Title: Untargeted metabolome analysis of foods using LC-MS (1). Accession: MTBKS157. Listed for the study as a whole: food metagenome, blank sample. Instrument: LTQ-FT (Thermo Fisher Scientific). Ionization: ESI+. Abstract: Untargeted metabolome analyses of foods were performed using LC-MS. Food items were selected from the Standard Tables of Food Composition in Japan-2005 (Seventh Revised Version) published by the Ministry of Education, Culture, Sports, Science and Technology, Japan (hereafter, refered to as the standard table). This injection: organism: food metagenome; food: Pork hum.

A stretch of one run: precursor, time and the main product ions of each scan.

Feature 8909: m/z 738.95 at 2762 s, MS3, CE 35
mz,intensity
244.32,8
450.36,8
453.47,7
454.47,9
511.65,12
547.94,10
567.10,4
606.63,5
625.32,12
626.12,12
633.25,6
645.48,16
652.20,4
654.05,16
673.84,33
674.62,6
675.57,8
680.93,18
682.49,28
683.31,5
698.98,13
710.60,7
716.38,8
720.31,6
721.51,54
723.48,5
725.14,100
730.23,40

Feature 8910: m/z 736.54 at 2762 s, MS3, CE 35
mz,intensity
226.10,14
337.21,8
338.39,4
355.28,10
358.05,4
391.51,4
426.23,4
435.12,8
454.28,18
475.00,4
539.57,13
548.46,4
550.48,5
567.26,4
597.44,10
639.85,12
644.88,19
654.07,100
662.98,8
664.28,13
671.68,6
679.08,7
681.52,11
693.31,6
713.62,9
718.98,80
719.60,10
727.95,12

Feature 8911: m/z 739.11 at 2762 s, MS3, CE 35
mz,intensity
355.40,8
471.42,5
560.92,6
616.58,6
626.47,9
636.88,6
641.43,10
645.33,35
653.71,25
654.42,28
655.73,5
667.25,8
668.64,21
673.74,15
681.16,25
682.49,37
683.27,18
689.03,5
690.01,13
712.84,9
715.86,7
716.70,26
721.81,34
722.72,9
725.07,100
725.87,7
727.13,8
730.59,6

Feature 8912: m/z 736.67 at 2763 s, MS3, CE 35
mz,intensity
225.98,7
288.49,6
311.03,9
322.11,8
355.06,5
356.79,11
383.47,4
426.25,12
434.28,5
454.08,9
551.26,4
596.06,10
631.93,7
636.84,7
637.62,5
645.57,15
654.03,100
657.90,4
662.45,6
665.33,4
678.96,14
682.57,4
697.78,4
704.88,11
710.64,4
719.15,42
727.66,27
731.45,6

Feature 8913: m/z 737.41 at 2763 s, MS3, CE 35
mz,intensity
342.07,4
355.13,9
395.27,11
450.30,4
454.35,12
466.34,5
484.46,4
494.23,7
512.51,17
539.79,5
549.24,7
559.75,4
567.41,15
593.60,5
607.76,7
608.54,9
620.47,42
623.07,4
624.53,6
626.16,10
638.50,19
680.66,7
692.79,4
701.57,7
702.48,7
709.54,56
719.43,100
720.49,47

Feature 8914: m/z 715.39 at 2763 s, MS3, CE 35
mz,intensity
397.91,4
400.42,2
407.16,5
421.12,6
436.38,7
443.14,4
471.31,51
522.49,4
524.99,7
549.45,2
550.28,14
567.09,62
584.31,100
585.41,5
635.45,4
662.28,4
663.57,13
680.18,6
697.49,16
698.64,18

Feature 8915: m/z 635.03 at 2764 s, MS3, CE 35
mz,intensity
368.40,6
392.82,21
492.36,6
513.02,16
514.32,19
530.39,50
534.70,5
547.28,35
565.79,3
569.96,13
570.99,100
571.69,7
578.88,47
587.72,9
606.59,21
607.23,7
612.85,13
620.83,90

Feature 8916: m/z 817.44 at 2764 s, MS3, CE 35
mz,intensity
251.03,25
268.37,4
347.47,23
357.26,7
390.78,11
442.01,19
454.13,5
476.33,16
478.62,15
539.45,8
548.87,3
561.61,3
567.29,38
579.16,9
590.63,8
607.44,100
675.25,32
686.45,4
688.62,39
703.30,21
704.37,23
759.32,6
771.55,11
789.53,100
790.18,23
799.39,83
800.52,51

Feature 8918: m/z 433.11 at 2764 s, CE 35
mz,intensity
271.09,100

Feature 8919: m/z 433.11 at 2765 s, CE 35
mz,intensity
271.09,100
272.07,34

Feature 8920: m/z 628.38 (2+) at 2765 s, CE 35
mz,intensity
544.86,3
566.86,2
597.81,2
611.29,100

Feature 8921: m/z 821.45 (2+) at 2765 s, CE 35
mz,intensity
322.23,4
435.49,6
548.38,3
624.14,5
654.20,11
662.58,5
682.60,3
716.24,3
724.97,8
725.60,3
730.35,20
731.10,7
736.73,72
737.65,5
739.15,100
740.29,4
791.58,3
804.42,5
905.59,7
1018.72,6
1094.45,3
1190.34,4
1207.59,7
1208.53,3
1303.62,6
1320.57,9
1321.68,4
1428.87,3
